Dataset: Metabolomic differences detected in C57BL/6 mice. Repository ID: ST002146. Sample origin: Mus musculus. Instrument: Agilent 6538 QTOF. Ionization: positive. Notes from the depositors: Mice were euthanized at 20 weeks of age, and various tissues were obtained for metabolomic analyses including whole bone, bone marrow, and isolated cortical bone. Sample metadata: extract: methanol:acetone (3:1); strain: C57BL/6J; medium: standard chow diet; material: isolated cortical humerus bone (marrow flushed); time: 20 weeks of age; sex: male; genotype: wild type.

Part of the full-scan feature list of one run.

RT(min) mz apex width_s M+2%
0.19 294.932 1.3e4 39 -
0.21 162.123 9.4e3 41 -
0.24 108.077 8.9e3 42 -
0.24 162.996 8.9e3 15 -
0.24 137.110 8.1e3 44 -
0.26 150.123 1.9e4 42 -
0.28 162.992 9.5e3 41 -
0.28 132.984 8.2e3 41 -
0.28 212.140 8.1e3 42 -
0.33 158.959 1.9e4 39 -
0.39 135.001 8.9e3 39 -
0.80 736.529 1.3e4 8 -
0.83 708.504 8.9e3 7 -
0.85 553.251 2.3e4 5 -
0.85 682.358 2.2e4 7 -
0.85 660.282 1.5e4 5 -
0.85 576.326 1.2e4 5 -
0.85 710.384 1.2e4 5 -
0.85 453.312 1.2e4 7 -
0.87 343.216 2.3e4 5 -
0.89 521.299 8.3e4 5 -
0.89 359.210 5.3e4 5 -
0.89 398.235 2.5e4 5 -
0.89 433.251 1.6e4 5 -
0.89 383.215 1.4e4 5 -
0.92 609.355 1.2e5 7 -
0.92 625.315 2.9e4 4 -
0.92 304.292 2.7e4 4 -
0.92 298.340 2.4e4 5 -
0.92 270.311 2.2e4 5 -
0.92 326.373 1.4e4 5 -
0.94 361.229 1.9e4 10 -
0.98 560.407 2.1e6 4 6
0.98 537.333 2.0e6 5 6
0.98 460.262 1.2e6 5 5
0.98 516.380 1.1e6 5 6
0.98 605.438 7.8e5 4 -
0.98 472.353 5.1e5 4 3
0.98 595.374 1.1e5 5 -
0.98 428.328 1.1e5 4 -
